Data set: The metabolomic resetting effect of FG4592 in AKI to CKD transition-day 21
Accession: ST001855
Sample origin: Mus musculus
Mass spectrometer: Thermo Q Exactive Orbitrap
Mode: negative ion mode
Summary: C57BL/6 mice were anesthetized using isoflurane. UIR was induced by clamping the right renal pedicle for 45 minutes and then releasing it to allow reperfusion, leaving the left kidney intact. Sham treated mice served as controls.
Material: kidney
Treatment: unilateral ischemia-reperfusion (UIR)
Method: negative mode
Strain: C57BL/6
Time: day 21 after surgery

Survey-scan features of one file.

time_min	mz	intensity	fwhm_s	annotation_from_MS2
0.51	181.071	6.1e6	3	C6H14O6 [M-H]-
0.51	116.070	1.8e6	3
0.51	164.071	1.4e6	6	C9H10NO2-
0.51	114.055	1.4e6	3
0.54	82.953	9.0e5	5
0.56	130.086	1.1e6	24
0.59	128.034	2.4e6	8
0.59	134.893	2.1e6	6
0.59	111.019	1.6e6	25
0.59	149.046	1.1e6	22	C5H9O5-
0.59	89.023	8.9e5	6
0.68	128.034	2.4e6	8
0.69	116.927	2.3e6	34
0.73	89.023	1.4e6	6
0.75	134.894	1.5e6	2
0.79	128.034	2.3e6	19	C5H6NO3-
0.80	103.039	1.6e6	16	C4H7O3-
0.80	194.905	8.9e6	32
0.81	89.023	1.7e6	3
0.84	134.893	1.6e6	15
0.88	89.023	1.7e6	3
0.96	272.884	1.6e6	32
0.98	195.905	1.4e6	33
1.05	89.023	1.7e6	7
1.08	320.063	2.0e6	4	C11H14NO10-
1.09	134.893	1.3e6	3
1.09	101.023	9.0e5	3
1.11	294.994	8.7e5	4
1.14	89.023	1.7e6	8
1.14	184.954	8.8e5	4
1.16	191.019	6.8e7	5
1.16	210.991	1.9e6	6	C5H7O7S-
1.16	111.007	1.9e6	6
1.16	391.033	8.5e5	5
1.17	96.959	7.0e6	4
1.17	173.008	2.4e6	6	C6H5O6-
1.17	184.985	9.2e5	5
1.22	96.959	7.5e7	6
1.22	194.927	4.8e7	6
1.22	133.013	4.4e7	6
1.22	147.029	7.7e6	7
1.22	115.002	5.6e6	6	C4H3O4-
1.22	196.923	4.0e6	6
1.22	98.954	3.4e6	6
1.22	289.038	2.0e6	4
1.22	101.023	1.1e6	12
1.24	259.023	7.8e6	6
1.24	356.990	3.5e6	4
1.27	110.984	6.6e6	6
1.27	194.936	4.7e6	6
1.27	300.049	2.8e6	6
1.27	171.005	1.7e6	6
1.27	298.070	1.0e6	6
1.29	96.968	5.0e7	6
1.29	194.946	3.9e7	4
1.29	176.935	2.1e7	4
1.29	241.059	3.6e6	6	C6H14N2O6P-
1.29	196.894	1.5e6	8
1.29	505.989	1.0e6	7
1.31	146.045	1.9e8	7	C5H8NO4-
1.31	132.029	7.3e7	6
1.31	140.011	1.0e7	4
1.31	300.040	6.9e6	7
1.31	244.023	6.2e6	4
1.31	237.989	4.2e6	4
1.31	183.007	2.6e6	4
1.31	228.064	2.6e6	4
1.31	250.057	2.3e6	7
1.31	280.036	2.1e6	4
1.31	289.116	2.0e6	6	C10H18N4O6 [M-H]-
1.31	606.076	1.5e6	6
1.31	425.082	1.4e6	5
1.31	258.039	1.1e6	6
1.31	333.060	1.1e6	4	C9H18O11P-
1.34	193.035	8.5e7	7
1.34	160.060	2.7e6	7
1.34	294.084	2.0e6	7
1.34	102.055	1.9e6	7	C4H8NO2-
1.34	114.018	1.3e6	5
1.34	387.079	1.2e6	4
1.34	302.065	1.1e6	7
1.34	323.078	1.1e6	8
1.34	387.118	1.0e6	7
1.36	195.050	3.3e8	5
1.36	165.039	2.0e8	5	C5H9O6-
1.36	191.019	3.3e7	5
1.36	135.029	2.8e7	5
1.36	147.029	2.2e7	5
1.36	129.018	1.9e7	5
1.36	324.094	1.7e7	5	N-Glycolylneuraminic acid, C11H19NO10 [M-H]-
1.36	253.057	1.4e7	5
1.36	168.042	1.1e7	5	C4H11NO4P-
1.36	209.030	9.4e6	5
1.36	218.035	6.5e6	5
1.36	87.007	5.7e6	4
1.36	136.890	5.7e6	5
1.36	105.018	4.1e6	5
1.36	229.012	3.6e6	5
1.36	399.096	3.3e6	5
1.36	177.040	3.0e6	5
1.36	163.024	2.9e6	5
1.36	132.945	2.9e6	5
1.36	253.050	2.8e6	5
1.36	175.024	2.8e6	5
1.36	113.023	2.5e6	5	C5H5O3-
1.36	369.085	2.5e6	5
1.36	278.089	2.3e6	5	C10H16NO8-
1.36	220.032	2.3e6	5
1.36	111.007	2.2e6	5
1.36	135.893	2.2e6	5
1.36	264.073	2.2e6	5	C9H14NO8-
1.36	117.018	1.8e6	8
1.36	131.034	1.7e6	7
1.36	221.030	1.6e6	5
1.36	179.979	1.5e6	5
1.36	99.007	1.3e6	5
1.36	132.899	1.2e6	5
1.36	158.045	1.2e6	7
1.36	395.064	1.2e6	7
1.36	231.009	1.1e6	4
1.36	159.029	1.0e6	8
1.36	251.052	9.9e5	5
1.36	176.055	8.8e5	7
1.36	174.076	8.8e5	5
1.36	103.002	8.4e5	5
1.38	295.007	1.1e8	7	C8H11N2O6S2-
1.38	89.023	2.0e7	4
1.38	308.099	1.5e7	5
1.38	245.043	4.8e6	5	C6H14O8P-
1.38	149.044	3.6e6	4
1.38	323.029	3.5e6	5
1.38	239.017	3.3e6	4	Cystine, C6H12N2O4S2 [M-H]-
1.38	174.946	1.5e6	4
1.38	145.013	1.1e6	5
1.38	161.008	9.3e5	5
1.38	148.006	8.9e5	7
1.40	215.032	2.4e7	4
1.40	267.012	1.6e7	5	C7H11N2O5S2-
1.40	217.029	8.1e6	4
1.40	187.041	4.8e6	5
1.40	131.045	3.7e6	4
1.40	124.990	2.8e6	5
1.40	152.995	1.2e6	5
1.42	89.023	1.6e8	4
1.42	104.034	1.9e7	5
1.42	269.088	7.8e6	4
1.42	90.026	5.4e6	4
1.42	181.965	5.1e6	4
1.42	288.994	2.3e6	4	C7H10N2NaO5S2-
1.42	284.099	2.3e6	4
1.44	124.006	1.6e8	5
1.44	225.061	3.2e7	8
1.44	191.994	2.3e7	4
1.44	271.005	1.7e7	4
1.44	145.061	1.7e7	4
1.44	157.011	1.1e7	5
1.44	172.022	6.0e6	4
1.44	286.061	5.4e6	4	C8H16NO8S-
1.44	259.983	3.8e6	4
1.44	88.039	1.9e6	5
1.44	102.955	1.3e6	9
1.44	161.044	1.2e6	8
1.46	128.034	3.0e7	5
1.46	118.050	1.5e7	5
1.46	186.038	1.2e7	5
1.46	196.022	9.4e6	4
1.46	213.049	6.7e6	5
1.46	327.970	4.2e6	4
1.46	145.097	3.6e6	14
1.46	395.958	2.4e6	5
1.46	156.027	2.1e6	6
1.46	298.115	1.9e6	4
1.46	343.944	1.9e6	4
1.46	411.932	1.7e6	4
1.46	207.968	1.4e6	5
1.46	281.037	1.4e6	5
1.46	259.092	8.4e5	5
1.49	103.039	2.9e6	40	C4H7O3-
1.49	452.924	2.8e6	7
1.49	520.911	1.4e6	6
1.49	171.027	8.4e5	8
1.51	112.984	8.0e7	8
1.51	248.961	2.1e7	7
1.51	179.055	1.9e7	8
1.51	180.972	1.4e7	8
1.51	316.948	1.2e7	7
1.51	332.922	1.1e7	7
1.51	264.935	1.1e7	7
1.51	400.910	6.5e6	6
1.51	468.898	5.0e6	6
1.51	484.872	4.9e6	7
1.51	384.936	4.5e6	7
1.51	196.946	4.0e6	7
1.51	161.044	3.7e6	6
1.51	101.023	3.7e6	9
1.51	552.860	3.2e6	6
1.51	536.885	2.9e6	6
1.51	119.034	2.6e6	7
1.51	188.092	2.2e6	4
1.51	620.847	1.9e6	6
1.51	568.833	1.9e6	7
1.51	604.873	1.8e6	6
1.51	213.085	1.7e6	8
1.51	636.821	1.4e6	4
1.51	143.034	1.3e6	9
1.51	688.835	9.0e5	6
1.53	128.958	1.3e7	8
1.53	348.896	5.8e6	7
1.53	416.884	5.2e6	7
1.53	280.909	3.7e6	7
1.53	162.076	3.0e6	4
1.53	307.085	2.8e6	4
1.53	500.846	2.5e6	7
1.53	432.858	2.2e6	7
1.53	364.870	1.5e6	7
1.53	277.074	1.0e6	4
1.53	516.820	8.5e5	6
1.53	151.060	8.3e5	6
1.56	167.020	1.6e7	4	Uric acid, C5H4N4O3 [M-H]-
1.56	139.983	6.4e6	4
1.56	235.008	1.1e6	4
1.58	130.061	8.2e6	4	C4H8N3O2-
1.58	88.039	4.7e6	6
1.58	222.049	4.0e6	4
1.58	241.092	3.6e6	9
1.58	157.036	2.4e6	4	Allantoin, C4H6N4O3 [M-H]-
1.58	240.055	2.0e6	4
1.58	266.089	1.5e6	6	C9H16NO8-
1.58	116.034	1.1e6	6
1.58	257.066	1.0e6	9
1.58	195.050	1.0e6	7
1.58	180.033	8.6e5	4
1.60	154.061	2.6e7	6
1.60	173.103	1.4e7	9	C6H13N4O2-
1.60	114.055	4.7e6	6
1.60	131.081	2.5e6	10	C5H11N2O2-
1.60	149.044	1.4e6	7
1.60	141.066	1.0e6	7
1.60	160.060	1.0e6	6
1.60	220.082	9.0e5	7
1.63	130.050	8.3e6	6
1.63	375.153	1.2e6	6
1.63	310.115	1.1e6	6
1.65	369.098	3.0e6	5
1.65	256.060	1.6e6	6
1.65	147.029	9.2e5	6
1.65	209.066	9.0e5	6
1.68	148.006	1.1e7	6
1.68	89.023	8.4e6	18
1.71	145.049	2.3e7	6
1.71	173.092	4.8e6	5
1.71	201.088	1.0e6	9	C8H13N2O4-
1.73	194.103	4.6e6	9
1.73	168.077	2.2e6	6
1.73	178.017	1.7e6	6	C5H8NO4S-
1.76	346.056	4.4e6	6	C10H13N5O7P-
1.78	116.070	1.3e7	6
1.78	247.130	3.5e6	5
1.78	187.108	3.3e6	5
1.78	142.997	2.0e6	8
1.78	173.008	2.0e6	6
1.78	193.035	1.9e6	6
1.78	190.071	1.8e6	5	C7H12NO5-
1.78	196.108	1.6e6	5
1.78	112.039	1.6e6	5
1.78	187.024	1.3e6	5
1.78	139.050	1.1e6	5	C6H7N2O2-
1.78	129.018	8.9e5	8
1.78	249.092	8.3e5	5
1.81	132.011	4.1e6	5
1.81	160.060	1.0e6	5
1.81	226.996	1.0e6	6
1.81	184.061	9.5e5	5	C8H10NO4-
1.86	165.039	2.2e6	27	C5H9O6-
1.89	89.023	5.6e6	5
1.89	128.034	3.1e6	10
1.95	89.023	4.8e6	6
1.97	201.135	2.9e6	7	C8H17N4O2-
2.02	134.893	1.5e6	13
2.02	158.977	1.1e6	13
2.03	181.036	1.1e6	4
2.05	144.065	1.4e6	3
2.05	190.017	1.3e6	5
2.05	171.065	9.9e5	4
2.05	122.023	8.3e5	38
2.08	151.025	1.5e8	6
2.08	135.030	1.0e8	6
2.08	111.019	4.2e7	6
2.08	218.103	3.1e7	6	C9H16NO5-
2.08	180.066	2.1e7	6
2.08	148.043	2.0e7	6	C5H10NO2S-
2.08	243.062	1.4e7	6
2.08	306.120	6.9e6	5
2.08	289.068	3.7e6	6
2.08	188.092	2.5e6	6	C8H14NO4-
2.08	152.022	2.0e6	5
2.08	248.024	1.6e6	4
2.08	261.146	1.2e6	6
2.08	238.021	1.2e6	6
2.08	215.103	1.1e6	4
2.08	259.130	1.0e6	5
2.08	117.054	1.0e6	6
2.08	116.927	9.9e5	13
2.08	142.050	8.7e5	6	C6H8NO3-
2.08	395.096	8.5e5	5
2.10	279.039	5.0e6	6
2.10	128.034	2.5e6	27	C5H6NO3-
2.10	306.058	8.8e5	6
2.13	130.086	1.9e7	8
2.13	176.038	1.1e6	6
2.13	134.894	9.1e5	10
2.18	116.927	1.1e6	4
2.21	89.023	4.5e6	3
2.21	101.023	1.0e6	6
2.22	134.893	1.5e6	10
2.23	116.927	1.2e6	3
2.30	116.070	8.8e5	6
2.31	134.893	1.2e6	10
2.31	116.927	1.2e6	4
2.33	194.905	3.2e6	49
2.33	116.927	1.2e6	3
2.39	116.927	1.2e6	2
2.40	101.023	9.0e5	4
2.41	89.023	4.1e6	5
2.43	116.927	1.2e6	2
2.44	89.023	3.9e6	3
2.47	89.023	4.1e6	4
2.47	116.927	1.3e6	2
2.47	103.039	1.9e6	8	C4H7O3-
2.47	101.023	9.1e5	4
2.49	128.034	2.1e6	19	C5H6NO3-
2.49	116.927	1.2e6	4
2.53	134.894	9.5e5	2
2.53	158.977	3.0e6	27
2.54	103.039	1.7e6	2	C4H7O3-
2.54	101.023	8.4e5	3
2.58	101.023	8.7e5	2
2.60	89.023	3.6e6	12
2.60	103.039	1.8e6	2
2.61	134.893	9.5e5	4
2.61	101.023	8.6e5	5
2.64	116.927	1.2e6	3
2.66	103.039	1.7e6	5
2.69	116.927	1.1e6	3
2.70	101.023	8.6e5	2
2.72	116.927	1.2e6	5
2.73	158.977	3.1e6	30
2.73	103.039	1.7e6	3
2.73	101.023	8.4e5	3
2.83	89.023	3.6e6	8
2.83	128.034	2.0e6	5
2.83	103.039	1.9e6	7
2.83	101.023	8.9e5	6
2.89	101.023	8.5e5	5
2.90	180.066	4.3e6	4
2.92	116.927	1.2e6	6
2.96	116.927	1.1e6	5
2.96	250.951	9.0e5	6
2.97	151.025	2.9e7	5
2.99	128.034	2.2e6	7	C5H6NO3-
2.99	103.039	2.0e6	20	C4H7O3-
3.00	218.103	2.5e6	5
3.00	101.023	8.8e5	4
3.03	135.030	1.8e7	5
3.03	130.086	5.7e6	8
3.05	128.034	2.0e6	8
3.06	116.927	9.9e5	4
3.10	89.023	3.3e6	7
3.11	116.927	1.1e6	3
3.12	158.977	2.8e6	9
3.12	101.023	8.8e5	7
3.15	116.927	1.2e6	3
3.15	134.894	1.0e6	3
3.18	89.023	3.0e6	4
3.20	101.023	8.4e5	4
3.22	89.023	3.1e6	6
3.22	267.074	2.9e6	17
3.22	128.034	2.0e6	5
3.22	101.023	9.2e5	1
3.26	158.977	2.6e6	2
3.27	130.086	1.7e6	5
3.27	134.893	9.7e5	3
3.30	89.023	2.8e6	3
3.30	128.034	2.0e6	11
3.30	103.039	1.8e6	5	C4H7O3-
3.37	158.977	2.5e6	8
3.37	130.086	1.6e6	6
3.49	128.034	2.1e6	5
3.49	130.086	1.6e6	5
3.49	89.023	2.9e6	7
3.49	158.977	2.5e6	31
3.49	103.039	1.8e6	12
3.52	243.062	2.9e6	5
3.52	128.034	2.0e6	30
3.52	279.039	1.8e6	5
3.52	327.024	1.0e6	5
3.52	134.893	8.9e5	4
3.53	89.023	2.9e6	4
3.53	130.086	1.5e6	3
3.53	116.927	1.2e6	20
